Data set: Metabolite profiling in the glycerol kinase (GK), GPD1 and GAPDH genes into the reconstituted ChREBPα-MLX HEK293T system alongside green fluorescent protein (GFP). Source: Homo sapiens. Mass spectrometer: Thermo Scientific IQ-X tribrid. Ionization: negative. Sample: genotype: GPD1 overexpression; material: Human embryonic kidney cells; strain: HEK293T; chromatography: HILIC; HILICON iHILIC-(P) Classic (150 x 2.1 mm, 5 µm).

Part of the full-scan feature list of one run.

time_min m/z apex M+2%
7.16 101.024 5.3e5 -
7.16 366.109 2.5e5 -
7.16 71.014 2.3e5 -
7.19 307.114 1.5e6 10
7.19 270.065 9.9e5 5
7.19 179.056 3.9e5 -
7.19 150.023 3.8e5 4
7.21 118.051 2.0e6 -
7.21 187.072 4.6e5 -
7.24 253.050 4.5e5 4
7.26 88.040 3.5e6 -
7.26 168.043 6.3e5 -
7.26 191.056 4.7e5 -
7.29 286.060 8.7e6 4
7.29 130.051 1.4e6 -
7.29 116.035 1.3e6 -
7.29 166.018 1.2e6 3
7.29 236.077 1.1e6 1
7.31 89.024 6.8e6 -
7.31 154.062 6.0e6 1
7.31 118.051 3.0e6 -
7.31 94.981 1.6e6 -
7.31 114.056 1.6e6 -
7.31 96.970 7.2e5 -
7.31 74.025 5.2e5 -
7.31 76.970 4.2e5 -
7.31 147.030 2.4e5 -
7.31 98.967 2.4e5 -
7.34 88.040 3.4e7 -
7.34 144.067 1.8e6 -
7.34 664.117 1.6e6 6
7.34 89.044 1.3e6 -
7.34 100.040 3.3e5 -
7.36 161.045 4.6e6 1
7.36 218.067 4.4e6 1
7.36 99.045 8.3e5 2
7.39 131.035 3.7e5 -
7.41 130.062 5.8e6 -
7.41 152.002 8.4e5 4
7.43 387.165 2.3e6 2
7.46 108.012 2.3e6 4
7.46 365.115 6.3e5 -
7.46 256.095 6.2e5 -
7.46 242.080 4.4e5 -
7.46 127.051 3.5e5 -
7.46 292.072 2.4e5 30
7.48 171.006 4.5e6 1
7.48 318.096 1.1e6 -
7.48 78.959 9.6e5 -
7.48 110.985 8.9e5 -
7.48 346.056 7.9e5 -
7.48 175.025 5.6e5 24
7.48 197.022 4.8e5 -
7.48 71.014 4.0e5 -
7.51 89.024 7.8e6 -
7.51 112.052 7.5e5 -
7.51 563.179 6.8e5 -
7.51 870.262 5.5e5 15
7.51 76.970 3.9e5 -
7.51 130.087 3.4e5 -
7.51 116.072 3.1e5 -
7.51 115.004 2.6e5 -
7.51 76.519 2.3e5 -
7.51 403.148 2.2e5 -
7.53 306.076 5.8e7 4
7.53 188.056 9.9e6 1
7.53 152.534 2.0e6 -
7.53 613.159 1.5e6 10
7.53 272.089 7.5e5 -
7.53 170.046 5.6e5 -
7.53 288.066 4.8e5 5
7.53 275.088 2.4e5 -
7.53 344.032 2.2e5 -
7.58 128.035 7.7e6 1
7.60 145.062 2.7e7 1
7.60 127.051 4.0e6 -
7.60 231.062 1.9e6 1
7.60 131.046 1.5e6 -
7.60 109.041 4.6e5 -
7.60 113.036 3.4e5 -
7.63 146.046 5.5e7 1
7.63 128.035 1.1e7 -
7.63 102.056 6.4e6 -
7.63 89.024 6.3e6 -
7.63 147.049 3.4e6 1
7.65 261.073 3.7e6 2
7.65 302.099 6.4e5 -
7.65 243.062 3.0e5 -
7.65 98.025 2.3e5 -
7.68 192.033 7.4e5 4
7.68 809.155 6.7e5 7
7.68 120.012 4.3e5 -
7.70 145.014 5.7e5 -
7.72 662.101 2.7e6 6
7.72 540.053 2.4e6 4
7.75 147.030 2.9e5 -
7.77 121.041 8.5e5 -
7.82 88.040 5.7e6 -
7.82 132.030 4.0e6 1
7.82 114.020 2.5e6 -
7.82 74.025 1.1e6 -
7.82 115.004 7.6e5 -
7.85 174.040 3.2e7 1
7.85 130.051 2.2e6 -
7.85 156.030 7.3e5 -
7.87 74.025 4.8e6 -
7.87 88.040 4.1e6 1
7.87 102.056 1.7e6 -
7.87 104.035 1.3e6 -
7.87 160.061 6.1e5 -
7.87 272.054 2.8e5 2
7.90 112.040 8.7e6 -
7.90 74.025 3.7e6 1
7.90 273.038 6.8e5 -
7.90 249.985 2.4e5 -
7.90 321.130 2.4e5 -
7.92 382.550 3.7e5 -
7.95 112.040 1.1e7 -
7.95 190.018 1.6e6 4
7.95 87.009 1.2e6 -
7.95 175.025 1.2e6 1
7.95 194.013 5.3e5 3
7.95 154.027 3.7e5 -
7.95 766.108 2.3e5 9
8.02 214.048 2.8e6 1
8.02 244.059 1.7e6 2
8.02 78.959 1.2e6 -
8.02 280.036 9.6e5 2
8.02 168.043 9.0e5 1
8.02 122.985 5.1e5 -
8.02 548.191 3.6e5 4
8.02 95.962 2.4e5 -
8.05 96.970 6.0e6 1
8.05 182.059 2.1e6 1
8.05 225.064 4.2e5 -
8.05 720.204 2.4e5 -
8.05 152.012 2.3e5 -
8.07 362.031 5.5e5 3
8.07 386.062 2.8e5 -
8.10 96.970 6.1e6 1
8.10 354.072 8.9e5 3
8.10 709.151 2.6e5 6
8.12 171.006 3.2e7 1
8.12 343.020 1.1e7 2
8.12 78.959 4.8e6 -
8.12 117.019 1.6e6 1
8.12 526.086 6.7e5 4
8.12 698.099 4.3e5 6
8.15 78.959 3.7e6 -
8.17 147.030 1.4e6 1
8.17 129.019 3.8e5 -
8.19 303.053 2.3e5 -
8.22 341.004 2.5e5 -
8.25 258.038 3.6e5 -
8.27 145.014 7.4e6 1
8.27 101.024 4.9e6 1
8.27 338.988 3.4e5 -
8.27 167.002 2.5e5 -
8.30 88.040 1.2e6 -
8.30 168.991 1.1e6 -
8.30 74.025 7.0e5 -
8.32 606.073 2.0e7 5
8.32 89.024 5.9e6 1
8.32 302.533 3.0e6 -
8.32 94.981 8.3e5 3
8.34 78.959 5.3e6 2
8.34 88.040 1.5e6 -
8.34 817.108 2.2e5 -
8.37 210.028 7.8e6 1
8.37 192.018 1.7e6 1
8.37 120.981 6.6e5 -
8.37 130.062 2.8e5 -
8.39 78.959 7.4e6 1
8.39 421.064 1.8e6 2
8.39 632.099 6.0e5 4
8.39 289.995 5.1e5 1
8.44 273.038 5.8e5 -
8.44 259.022 3.0e5 -
8.47 229.012 2.9e5 -
8.49 613.139 5.2e5 6
8.57 194.946 8.0e6 2
8.57 176.936 5.4e6 1
8.57 292.923 9.9e5 3
8.60 96.970 1.5e7 1
8.60 78.959 4.8e6 -
8.60 277.033 4.7e5 2
8.60 161.045 3.3e5 -
8.62 133.014 1.3e7 1
8.62 179.056 6.2e6 1
8.62 426.022 3.8e6 3
8.62 115.004 2.9e6 1
8.62 275.021 2.6e6 -
8.62 333.059 6.7e5 3
8.62 274.025 6.6e5 -
8.62 222.062 2.6e5 -
8.62 523.998 2.5e5 3
8.75 145.014 4.0e5 -
8.80 259.022 1.0e6 2
8.80 101.024 3.0e5 -
8.83 89.024 2.6e6 -
8.83 94.981 4.3e5 -
8.88 246.062 1.5e6 1
8.90 158.082 6.2e5 -
8.90 202.072 5.6e5 1
8.90 189.052 5.4e5 1
8.90 228.051 4.0e5 1
8.90 319.037 2.7e5 3
8.93 221.060 7.7e6 4
8.93 89.024 3.1e6 -
8.93 134.028 4.2e5 4
8.93 120.012 2.2e5 4
9.01 168.991 2.3e6 1
9.01 289.033 2.7e5 2
9.03 338.988 6.1e5 -
9.06 565.047 3.3e6 5
9.06 282.020 2.5e5 -
9.11 175.036 8.2e5 -
9.11 132.030 8.0e5 -
9.14 168.981 9.3e5 4
9.16 149.009 2.2e5 -
9.19 112.052 1.0e6 -
9.22 96.970 1.7e6 -
9.22 74.025 3.1e5 -
9.27 89.024 3.6e6 1
9.27 96.970 1.4e6 9
9.29 112.052 9.7e5 1
9.29 94.981 6.7e5 3
9.29 114.056 5.9e5 -
9.35 402.994 1.3e6 3
9.37 259.022 1.2e6 2
9.37 195.008 7.9e5 4
9.42 78.959 8.6e5 -
9.45 505.988 5.7e6 3
9.45 263.475 4.1e6 -
9.45 516.973 1.1e6 -
9.45 426.022 9.9e5 2
9.45 264.474 6.6e5 -
9.45 284.978 6.4e5 -
9.45 528.458 2.2e5 -
9.47 527.957 2.3e6 14
9.47 134.047 5.9e5 -
9.50 89.024 3.9e6 -
9.50 78.959 1.1e6 -
9.52 303.083 2.6e6 2
9.55 89.024 2.9e6 -
9.55 285.073 1.1e6 2
9.55 489.076 8.3e5 -
9.55 78.959 4.3e5 -
9.58 184.985 1.8e6 1
9.58 370.978 2.5e5 -
9.63 96.960 7.7e6 -
9.63 401.050 1.3e6 4
9.63 282.953 1.1e6 4
9.63 96.969 1.1e6 -
9.63 154.965 2.3e5 -
9.65 98.956 3.9e5 -
9.68 96.960 7.0e6 -
9.68 194.927 4.0e6 -
9.68 196.923 3.5e5 -
9.73 588.074 2.3e5 5
9.78 89.024 3.6e6 -
9.78 96.970 6.4e5 -
9.84 173.009 4.6e6 1
9.84 129.019 3.3e6 1
9.84 85.029 1.2e6 -
9.84 261.073 6.8e5 1
9.89 611.144 1.6e6 11
9.89 305.069 7.3e5 -
9.99 212.989 2.7e5 13
10.02 191.019 2.0e7 1
10.02 111.009 5.7e6 1
10.02 87.009 6.7e5 -
10.07 89.024 1.6e6 -
10.15 251.962 6.0e5 -
10.18 482.961 2.1e6 3
10.18 504.930 5.6e5 15
10.18 78.959 2.8e5 -
10.20 604.069 3.8e5 6
10.25 94.981 7.7e5 -
10.38 117.019 6.9e5 -
10.46 173.009 1.1e6 1
10.49 338.988 1.7e6 2
10.49 481.977 9.1e5 3
10.49 251.470 3.2e5 -
10.57 204.033 3.9e5 -
10.57 248.023 3.5e5 4
10.59 89.024 2.6e6 -
10.59 94.981 7.9e5 -
10.62 464.098 3.2e5 4
10.62 306.076 2.6e5 4
10.62 422.087 2.5e5 3
10.78 579.026 6.7e5 5
10.83 89.024 3.0e6 -
10.83 94.980 9.4e5 -
10.88 145.014 1.1e6 1
10.88 233.030 1.1e6 2
10.88 101.024 3.1e5 -
10.96 521.982 1.1e6 3
10.96 543.952 4.4e5 15
11.02 96.970 5.7e5 -
11.04 114.056 4.5e5 -
11.04 88.040 3.0e5 -
11.12 89.024 3.1e6 -
11.17 94.981 1.1e6 -
11.20 89.024 3.1e6 -
11.20 112.052 7.3e5 -
11.20 88.040 3.3e5 -
11.25 112.052 7.6e5 -
11.25 114.056 4.7e5 -
11.25 194.906 2.8e5 -
11.28 89.024 3.1e6 -
11.31 114.056 4.6e5 -
11.33 88.040 3.1e5 -
11.41 94.980 1.1e6 -
11.49 112.052 7.1e5 -
11.49 131.082 2.3e5 -
11.52 94.981 1.1e6 -
11.57 191.020 9.4e5 1
11.62 320.062 8.6e6 2
11.62 302.051 8.0e6 2
11.62 240.051 1.5e6 1
11.62 159.527 6.8e5 -
11.62 111.009 2.9e5 -
11.62 216.051 2.3e5 -
11.67 89.024 2.8e6 -
11.81 112.051 7.1e5 -
11.83 96.970 4.7e5 -
11.83 114.056 4.6e5 -
11.94 128.035 5.2e5 -
11.94 76.970 2.2e5 -
11.97 88.040 2.9e5 -
12.05 89.024 3.1e6 -
12.18 89.024 3.0e6 -
12.23 94.980 1.2e6 -
12.23 112.051 6.9e5 -
12.23 114.056 4.4e5 -
12.26 96.970 4.5e5 -
12.34 89.024 3.0e6 -
12.37 191.019 1.1e6 -
12.37 88.040 2.7e5 -
12.37 194.905 2.6e5 -
12.37 111.009 2.3e5 -
12.39 238.891 8.0e5 -
12.60 145.098 5.7e6 -
12.71 114.056 3.9e5 -
12.71 96.970 3.5e5 -
12.73 88.040 2.5e5 -
12.81 112.051 6.8e5 -
12.87 88.040 2.7e5 -
12.95 114.056 3.8e5 -
12.97 173.104 1.1e6 -
12.97 131.082 2.3e5 -
13.00 88.040 2.6e5 -
13.02 112.051 6.5e5 -
13.08 112.052 6.1e5 -
13.18 89.024 2.9e6 -
13.21 114.056 4.1e5 -
13.21 96.970 3.7e5 -
13.21 76.970 2.3e5 -
13.26 96.970 3.7e5 -
13.29 94.980 1.2e6 -
13.29 88.040 2.6e5 -
13.43 112.052 6.5e5 -
13.43 128.035 4.8e5 -
13.45 114.056 4.0e5 -
13.51 89.024 2.9e6 -
13.51 112.052 6.5e5 -
13.51 88.040 2.6e5 -
13.56 96.970 3.5e5 -
13.75 114.056 3.9e5 -
13.75 96.970 3.6e5 -
13.97 112.052 6.4e5 -
14.05 96.970 3.4e5 -
14.10 96.970 3.3e5 -
14.15 89.024 2.8e6 -
14.21 89.024 2.8e6 -
14.21 94.981 1.1e6 -
14.29 112.052 6.3e5 -
14.32 96.970 3.1e5 -
14.34 116.960 3.2e5 -
14.34 88.040 2.3e5 -
14.37 112.052 6.2e5 -
14.37 114.056 3.8e5 -
14.37 94.993 2.3e5 -
14.48 112.052 6.1e5 -
14.56 128.035 4.4e5 -
14.56 116.960 3.5e5 -
14.56 94.993 2.3e5 -
14.59 88.040 2.3e5 -
14.64 112.052 6.1e5 -
14.64 116.959 3.9e5 7
14.69 89.024 2.6e6 -
14.69 94.981 9.9e5 -
14.90 228.932 5.9e6 1
14.90 162.960 4.5e6 1
14.90 188.939 3.6e6 1
14.90 122.968 3.4e6 1
14.90 100.986 2.4e6 -
14.90 166.957 1.7e6 1
14.90 204.970 4.7e5 -
